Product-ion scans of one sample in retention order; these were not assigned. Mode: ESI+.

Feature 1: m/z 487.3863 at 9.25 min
mass: [487.385,485.324,161.138,258.194,201.172,149.098,211.153,260.993,199.149,419.237,282.137,183.132,347.241,150.033,107.082,236.952,359.218,179.832,276.103,377.209,152.066,413.225]
y: [100,28,22,21,21,20,18,16,15,14,14,13,13,13,12,12,12,12,12,12,12,12]

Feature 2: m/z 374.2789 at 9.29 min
mass: [123.046,374.274,149.063,163.080,107.052,133.069,123.081,124.048,329.210,151.107,177.093,356.276,355.269,301.185,155.002,133.098,355.303,143.087,126.093,103.062,213.046,312.268]
y: [100,38,30,20,15,14,13,13,13,12,12,10,10,10,9,9,9,9,8,8,8,8]

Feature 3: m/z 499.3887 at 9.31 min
mass: [499.391,497.348,469.373,166.095,182.106,415.327,255.182,119.086,264.137,384.320,133.105,335.252,337.283,227.095,279.961,416.335,191.192,257.224,287.289,303.199,147.059,161.057]
y: [100,18,12,10,10,9,8,8,7,7,7,7,7,7,6,6,6,6,6,6,6,6]

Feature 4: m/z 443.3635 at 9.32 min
mass: [443.365,165.099,149.099,163.152,303.237,425.353,231.181,149.135,175.152,121.104,109.103,177.167,249.192,135.122,147.119,285.224,189.168,187.153,107.091,203.186,133.105,105.073]
y: [100,45,30,24,23,23,23,20,18,18,17,16,15,15,14,14,14,13,13,12,12,11]

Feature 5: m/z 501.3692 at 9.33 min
mass: [501.372,499.388,415.319,201.167,498.369,485.267,203.151,469.381,103.044,118.971,301.166,109.101,353.258,445.268,193.171,232.119,485.316,132.084,117.075,345.297,482.368,333.214]
y: [100,55,20,9,9,8,8,7,7,7,7,7,7,6,6,6,6,6,6,6,6,6]

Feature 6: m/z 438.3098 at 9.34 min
mass: [266.291,284.302,267.295,285.306,155.016,165.092,438.312,149.101,421.302,364.270,420.298,105.071,215.186,97.030,201.162,119.086,137.097,191.106,149.135,189.169,131.092,155.074]
y: [100,20,19,10,10,9,8,8,6,5,5,4,4,4,4,4,4,4,4,4,3,3]

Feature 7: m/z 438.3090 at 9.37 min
mass: [266.290,284.303,267.294,155.013,438.315,285.306,203.188,121.103,147.122,131.090,124.026,168.101,141.059,420.306,364.268,180.106,161.133,391.326,268.301,284.339,286.317]
y: [100,19,14,10,8,8,6,6,6,4,4,4,4,4,4,4,3,3,3,3,3]

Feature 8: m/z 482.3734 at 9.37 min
mass: [184.077,165.095,104.110,482.374,125.004,166.095,177.099,185.081,149.101,155.016,175.114,205.127,98.990,167.098,465.371,184.110,166.062,219.138,310.279,203.105,95.087,107.088]
y: [100,86,82,62,57,20,13,13,12,11,10,9,8,7,7,7,7,7,6,6,6,6]

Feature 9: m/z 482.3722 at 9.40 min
mass: [184.078,104.111,165.094,482.370,125.002,105.113,205.129,166.066,480.348,166.097,150.103,310.288,323.275,149.097,193.115,231.136,311.286,247.264,425.349,133.103,321.263,181.113]
y: [100,92,53,37,23,18,14,13,12,10,9,8,8,8,8,8,7,7,7,6,6,6]

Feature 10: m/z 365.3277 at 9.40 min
mass: [211.153,283.248,155.088,169.106,252.191,365.332,171.119,170.113,143.087,196.129,184.127,145.105,210.143,284.251,297.258,183.121,253.199,156.090,195.123,131.078,141.074,310.276]
y: [100,68,58,55,50,49,39,38,33,32,31,29,28,26,25,24,23,22,21,21,20,20]

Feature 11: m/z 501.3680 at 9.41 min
mass: [501.372,499.384,157.104,443.266,202.013,275.205,189.128,218.191,415.329,445.275,225.128,283.173,202.081,349.163,377.190,105.071,109.105,419.678,225.155,461.306,252.275,179.151]
y: [100,61,14,12,12,12,11,11,11,11,10,10,9,9,9,9,9,9,8,8,8,8]

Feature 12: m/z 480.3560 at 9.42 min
mass: [184.077,480.355,104.110,125.003,165.094,181.029,240.103,166.066,149.100,185.079,310.285,105.114,98.989,166.096,151.078,182.031,189.128,155.017,186.083,205.120,367.246,100.964]
y: [100,88,65,44,34,30,28,12,10,10,7,6,6,6,5,5,5,4,4,4,4,4]

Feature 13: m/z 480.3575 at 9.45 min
mass: [184.077,480.356,104.110,125.003,181.029,240.105,165.094,166.067,98.986,105.114,185.079,241.107,166.095,149.097,186.081,151.085,105.065,477.340,137.096,201.165,315.241,175.149]
y: [100,84,66,53,50,38,27,18,10,8,8,7,6,5,4,4,4,4,4,3,3,3]

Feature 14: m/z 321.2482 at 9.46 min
mass: [151.115,179.146,152.116,122.073,123.082,265.182,145.104,154.132,109.072,122.100,200.127,164.126,263.258,164.080,171.107,141.136,161.096,119.092,94.962,138.111,97.021,200.152]
y: [100,20,16,13,13,13,10,10,9,9,8,8,8,7,7,7,7,7,7,7,7,7]

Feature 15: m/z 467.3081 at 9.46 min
mass: [467.307,149.099,189.132,393.270,279.235,203.187,145.105,205.160,123.123,151.080,319.231,159.086,320.238,150.099,280.241,187.147,209.175,244.956,217.165,189.170,291.247,133.107]
y: [100,64,53,53,21,18,13,12,12,12,11,11,10,10,10,10,10,10,10,10,10,10]

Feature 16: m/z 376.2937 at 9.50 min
mass: [123.046,376.290,163.080,149.062,124.049,137.069,107.049,303.197,189.100,374.285,189.171,133.066,111.044,97.065,163.035,161.130,145.068,175.150,95.085,266.243,333.182,285.191]
y: [100,49,26,21,12,10,10,9,9,9,9,9,8,8,8,8,7,7,7,7,7,6]

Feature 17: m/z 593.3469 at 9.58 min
mass: [301.161,180.105,302.165,181.110,299.144,305.193,303.166]
y: [100,43,18,6,6,4,3]

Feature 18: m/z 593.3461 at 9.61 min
mass: [301.161,180.105,302.164,181.109,303.166]
y: [100,44,22,6,5]

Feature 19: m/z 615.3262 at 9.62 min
mass: [315.176,202.087,327.176,316.176,155.076,615.323,149.073,328.192,148.078,311.142,317.209,613.394,315.236,332.275,413.271,573.318,323.147,275.099,601.390,45.936,346.256,526.490]
y: [100,85,46,40,21,20,17,16,16,15,15,12,12,11,11,11,10,10,9,9,9,9]

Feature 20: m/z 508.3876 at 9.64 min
mass: [104.109,184.078,508.386,125.002,181.033,166.061,105.112,123.120,165.091,506.364,155.014,288.165,371.176,175.115,205.133,243.121,120.091,115.083,149.980,417.343,135.117,136.107]
y: [100,81,42,31,14,14,13,12,11,11,10,10,10,10,9,8,8,8,8,8,8,8]

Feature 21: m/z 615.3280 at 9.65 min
mass: [315.173,202.088,327.177,148.077,127.077,203.093,311.148,328.173,316.174,311.143,347.266,180.109,343.234,615.323,593.319,345.251,122.100,523.231,575.335,131.051,129.110,313.218]
y: [100,76,42,29,20,20,20,18,18,18,16,16,14,14,13,13,12,12,12,12,11,11]

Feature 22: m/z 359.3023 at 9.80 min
mass: [149.136,135.120,121.103,107.088,163.152,109.104,359.302,133.104,147.120,195.140,177.167,95.087,175.151,189.168,249.188,136.123,161.137,151.115,191.145,105.073,177.131,203.183]
y: [100,100,69,60,51,47,47,40,40,38,35,29,26,25,23,21,20,20,19,19,18,18]

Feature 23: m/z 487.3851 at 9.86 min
mass: [487.388,145.105,485.329,485.361,133.100,192.160,199.068,401.704,345.248,52.045,151.129,155.079,166.103,369.208,185.114,355.265,109.102,139.061,153.112,165.098,121.065,174.097]
y: [100,14,13,13,11,10,10,9,9,9,9,9,9,9,8,8,8,8,8,8,8,8]

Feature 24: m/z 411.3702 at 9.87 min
mass: [149.099,151.079,191.111,150.104,155.077,177.094,219.058,152.082,123.083,123.121,341.205,275.202,95.085,107.085,216.149,135.123,220.177,109.072,227.110,165.100,189.170,151.165]
y: [100,46,26,24,19,16,14,14,13,13,12,12,11,11,11,10,10,10,10,10,10,9]

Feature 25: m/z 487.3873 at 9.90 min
mass: [487.390,485.315,381.328,485.366,123.117,271.177,127.016,284.143,484.344,295.243,321.287,166.084,177.163,313.074,114.085,326.093,193.114,128.060,111.084,171.073,189.128,383.325]
y: [100,22,18,18,17,13,12,12,11,11,11,11,11,11,10,10,10,10,10,10,9,9]

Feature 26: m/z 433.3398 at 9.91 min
mass: [271.211,253.200,272.212,147.120,173.137,137.062,289.224,177.097,254.204,159.122,227.189,125.099,269.200,283.246,191.108,123.118,148.123,433.342,251.185,287.209,105.075,161.134]
y: [100,51,23,14,13,12,12,11,10,8,8,7,7,6,6,6,6,6,6,6,5,5]

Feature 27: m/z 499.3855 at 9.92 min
mass: [499.386,497.372,469.374,433.267,415.252,482.353,149.136,203.178,458.235,483.409,368.255,104.116,269.206,379.153,375.727,127.074,138.055,337.008,107.094,243.148,199.101,295.205]
y: [100,37,19,12,10,10,9,9,9,8,8,8,8,8,8,7,7,7,7,7,7,7]

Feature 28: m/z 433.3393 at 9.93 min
mass: [271.210,253.200,272.216,147.117,173.134,289.223,161.138,137.063,254.205,287.203,177.093,149.104,269.198,143.090,107.088,273.221,159.122,187.149,191.107,145.103,290.224,119.087]
y: [100,50,24,19,18,17,17,16,15,12,12,12,12,12,11,10,9,9,9,9,9,8]

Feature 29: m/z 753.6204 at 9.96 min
mass: [359.303,360.307,341.292,149.135,195.142,323.281,249.189,135.120,163.151,263.207,177.168,209.158,181.126,361.310,191.182,245.231,223.175,342.296,169.125,203.185,237.189,324.285]
y: [100,34,22,17,14,14,12,11,11,10,9,8,7,7,7,6,6,6,5,5,5,4]

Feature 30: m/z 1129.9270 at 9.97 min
mass: [359.303,360.306,341.292,323.281,342.295,149.136,361.309,169.125,163.151]
y: [100,22,13,5,4,3,3,3,3]

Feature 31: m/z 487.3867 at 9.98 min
mass: [487.388,485.356,113.033,211.111,484.332,177.198,95.088,127.045,141.073,273.223,412.420,117.077,123.086,302.114,416.304,237.154,128.085,262.224,415.189,267.049,50.961,147.122]
y: [100,16,12,11,11,10,10,10,10,10,9,8,8,8,8,8,8,8,8,8,8,8]

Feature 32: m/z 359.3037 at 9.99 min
mass: [135.120,149.136,121.104,107.088,359.303,163.151,109.104,133.104,147.120,95.088,195.141,105.072,175.151,119.088,181.126,189.168,177.167,177.131,161.136,249.189,159.120,323.279]
y: [100,78,60,57,48,45,42,36,32,28,26,21,21,20,19,19,19,18,18,17,17,16]

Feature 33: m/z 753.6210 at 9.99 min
mass: [359.303,360.306,341.291,149.136,323.280,195.142,163.152,135.120,249.190,263.206,177.168,209.158,181.126,245.232,342.295,223.174,235.175,217.200,205.163,203.183,191.183,151.115]
y: [100,28,16,13,13,11,10,9,9,8,8,8,5,5,4,4,4,4,4,4,4,4]

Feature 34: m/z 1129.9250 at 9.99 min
mass: [359.304,360.307,341.292,323.280,342.295,195.142]
y: [100,20,12,4,3,3]

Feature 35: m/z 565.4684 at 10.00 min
mass: [359.301,135.119,360.305,163.151,149.135,323.279,195.142,177.167,109.104,209.157,249.189,263.207,341.291,189.166,121.105,181.127,277.221,107.089,205.163,191.183,203.184,95.088]
y: [100,35,34,33,30,27,25,22,21,21,20,16,16,16,15,14,12,11,11,10,10,10]

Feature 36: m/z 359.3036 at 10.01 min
mass: [135.120,149.136,107.088,121.104,109.104,163.151,359.303,147.120,95.088,133.105,195.142,177.167,161.135,123.119,263.208,203.184,177.130,189.168,249.190,181.126,105.073,151.114]
y: [100,90,58,57,50,43,39,30,29,25,24,22,21,19,18,18,17,17,16,16,16,15]

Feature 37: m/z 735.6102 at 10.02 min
mass: [359.303,323.282,360.304,341.291,209.159,263.207,195.141,149.134,163.154,249.194,191.184,135.120,133.103,177.167,245.232,237.184,161.136,203.186,181.126,375.254,361.308,205.194]
y: [100,29,21,16,12,12,11,11,11,11,11,11,10,10,10,9,8,8,8,8,8,7]

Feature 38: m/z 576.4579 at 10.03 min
mass: [301.146,149.025,359.300,399.292,109.106,302.152,205.091,400.307,161.133,149.098,135.075,209.162,189.170,177.168,263.205,123.120,175.148,360.304,177.130,323.279,382.279,135.121]
y: [100,26,16,12,7,7,7,6,6,5,5,5,5,4,4,4,4,4,4,4,4,4]

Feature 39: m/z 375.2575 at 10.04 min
mass: [375.258,135.118,341.289,133.102,107.089,313.180,323.276,292.717,149.103,359.306,315.173,106.078,123.095,183.117,227.193,324.292,145.104,205.169,245.192,276.171,203.141,214.082]
y: [100,15,13,12,11,11,11,11,10,10,10,9,9,8,8,8,8,8,8,8,8,8]

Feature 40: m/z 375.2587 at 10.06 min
mass: [375.259,133.103,109.103,158.105,323.213,189.171,107.087,149.094,161.068,296.741,207.175,121.103,137.102,228.191,193.122,123.120,236.065,164.161,190.085,279.222,311.272,147.124]
y: [100,21,19,17,16,14,14,13,12,12,12,12,12,12,11,11,11,11,11,11,11,10]

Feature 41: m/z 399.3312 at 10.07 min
mass: [149.135,359.303,135.120,147.119,323.280,121.104,107.088,163.152,133.104,187.151,175.152,109.103,195.144,161.135,245.233,341.288,209.156,203.184,95.087,189.167,213.164,105.072]
y: [100,99,92,74,70,64,58,54,52,40,40,39,38,38,36,34,34,33,33,32,32,32]

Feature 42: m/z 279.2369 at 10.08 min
mass: [149.026,150.029,121.032]
y: [100,15,10]

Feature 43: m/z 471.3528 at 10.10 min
mass: [471.353,147.121,413.223,109.070,227.184,119.085,165.094,111.090,431.229,111.126,321.279,451.217,123.123,313.232,372.191,217.157,205.132,155.013,135.125,163.156,433.533,160.006]
y: [100,26,18,17,16,13,12,12,11,11,11,11,11,11,11,10,10,10,10,10,10,10]

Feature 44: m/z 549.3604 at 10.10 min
mass: [257.171,258.172,180.106,229.172,547.377]
y: [100,24,14,8,5]

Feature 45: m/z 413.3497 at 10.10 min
mass: [151.077,191.110,177.097,135.123,163.122,123.046,151.110,173.134,152.081,217.205,95.087,231.139,176.089,411.360,149.098,191.176,192.114,109.117,111.069,149.137,98.100,259.153]
y: [100,25,12,8,7,7,7,7,7,7,6,6,6,6,6,5,5,5,5,5,5,5]

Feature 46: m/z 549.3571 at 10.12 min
mass: [257.170,258.172,180.106,229.174,259.182,257.217]
y: [100,21,14,6,4,4]

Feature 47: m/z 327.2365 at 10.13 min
mass: [327.234,145.017,95.086,183.121,143.084,311.143,136.121,197.102,189.046,293.198,121.105,147.117,207.053,135.084,140.995,180.107,230.175,175.143,209.161,291.162,135.119,283.229]
y: [100,14,13,13,12,12,12,12,11,11,11,11,11,11,11,11,11,10,10,10,10,10]

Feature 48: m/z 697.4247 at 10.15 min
mass: [697.428,639.417,168.104,399.295,353.225,695.444,49.968,136.119,350.296,187.096,247.210,349.254,433.292,116.070,398.258,265.165,235.135,431.094,355.168,261.153,343.213,99.051]
y: [100,9,9,8,7,6,6,6,6,6,6,6,6,6,6,6,6,6,5,5,5,5]

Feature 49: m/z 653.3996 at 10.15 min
mass: [653.402,375.257,595.391,350.169,567.302,376.263,344.848,351.165,451.274,509.314,103.037,651.422,337.214,139.052,651.514,373.331,187.099,319.227,632.177,294.168,167.075,285.189]
y: [100,8,6,5,5,5,4,4,4,4,4,4,4,4,4,4,4,4,3,3,3,3]

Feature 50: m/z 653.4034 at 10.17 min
mass: [653.404,375.260,376.263,111.048,173.088,415.261,353.266,299.143,595.392,651.430,352.178,133.088,405.161,353.178,310.246,345.246,259.066,255.228,554.470,324.115,356.263,160.124]
y: [100,17,5,5,5,5,5,5,5,5,5,4,4,4,4,4,4,4,4,4,4,4]

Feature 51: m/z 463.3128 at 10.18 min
mass: [463.314,149.099,377.213,133.104,150.103,165.095,411.402,109.106,365.321,433.264,199.105,285.133,166.100,257.169,127.042,156.080,300.079,149.135,428.383,385.317,134.104,189.144]
y: [100,45,9,9,9,7,6,5,5,5,5,5,5,5,5,5,5,5,4,4,4,4]

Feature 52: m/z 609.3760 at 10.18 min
mass: [609.375,551.379,331.236,607.392,301.145,607.447,180.110,328.244,313.222,546.351,307.230,606.440,498.055,175.119,416.247,321.242,589.408,94.063,155.033,221.136,323.271,333.279]
y: [100,8,6,6,6,6,6,5,5,5,4,4,4,4,4,4,4,3,3,3,3,3]

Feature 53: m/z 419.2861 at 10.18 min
mass: [419.287,135.120,358.284,341.293,273.222,133.109,161.135,171.071,293.137,150.140,105.071,255.204,163.148,95.085,147.124,177.095,109.102,249.185,136.123,292.131,339.269,243.214]
y: [100,13,13,9,9,8,8,8,7,7,7,7,6,6,6,6,6,6,6,6,5,5]

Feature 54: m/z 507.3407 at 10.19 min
mass: [507.340,136.116,145.106,141.056,169.118,358.145,505.306,487.693,269.895,166.067,203.122,281.157,97.103,137.111,348.253,148.072,172.076,204.174,296.197,341.300,491.309,356.019]
y: [100,15,7,7,7,6,6,6,6,5,5,5,5,5,5,5,5,5,5,5,5,5]

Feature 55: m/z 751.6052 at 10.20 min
mass: [357.287,375.298,359.302,339.275,358.290,376.303,135.119,360.306,149.135,195.141,249.191,340.276,161.136,341.294,321.264,147.122,221.161,323.279,181.126,163.150,167.111,263.207]
y: [100,36,36,26,23,13,13,12,11,11,9,9,8,8,7,7,6,5,4,4,4,4]

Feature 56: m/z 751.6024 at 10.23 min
mass: [357.287,358.290,339.275,375.298,359.299,340.277,135.120,161.135,376.301,195.141,149.135,321.263,175.150,147.120,341.286,209.157,360.302,215.182,163.150,229.162,249.189,237.190]
y: [100,34,28,22,17,11,10,7,7,7,6,5,5,5,4,4,4,4,4,4,3,3]

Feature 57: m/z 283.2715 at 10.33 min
mass: [107.088,121.104,135.120,149.135,97.067,95.088,163.152,109.103,139.115,111.083,93.072,125.099,153.130,97.104,191.182,111.119,247.243,91.057,167.147,123.120,177.167,105.072]
y: [100,99,84,70,50,50,47,44,37,28,26,26,25,23,22,21,20,19,19,19,19,15]

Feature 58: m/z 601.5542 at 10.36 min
mass: [283.270,265.259,247.248,149.136,284.273,266.262,163.152,153.131,135.120,139.115,167.147,181.163,177.168,248.251,195.179,191.183,185.157,157.126,199.173,209.195,213.190,171.141]
y: [100,87,55,20,18,18,17,17,17,15,14,14,14,13,12,11,11,11,10,9,9,9]

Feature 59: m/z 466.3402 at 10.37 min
mass: [294.322,312.333,295.326,151.080,392.303,149.098,448.330,463.309,155.013,357.238,98.987,339.223,313.332,296.336,449.330,464.310,142.027,189.132,321.218,375.238,101.076,137.134]
y: [100,34,26,15,12,12,9,8,8,7,7,7,6,6,5,5,5,4,4,4,3,3]

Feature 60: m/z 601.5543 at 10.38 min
mass: [283.270,265.258,247.248,284.273,135.120,266.261,153.131,149.136,177.168,181.163,139.115,163.151,167.146,195.178,248.251,209.194,191.184,171.142,185.157,199.174,213.190,125.099]
y: [100,94,63,22,19,19,19,18,17,16,16,16,15,14,13,11,11,10,10,10,10,9]

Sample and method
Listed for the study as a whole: Homo sapiens, Rattus norvegicus
Instrument: maXis
Preparation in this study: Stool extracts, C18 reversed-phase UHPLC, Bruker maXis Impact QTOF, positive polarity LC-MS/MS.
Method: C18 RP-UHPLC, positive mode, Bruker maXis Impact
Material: stool
Data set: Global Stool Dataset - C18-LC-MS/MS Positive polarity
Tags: Stool
Repository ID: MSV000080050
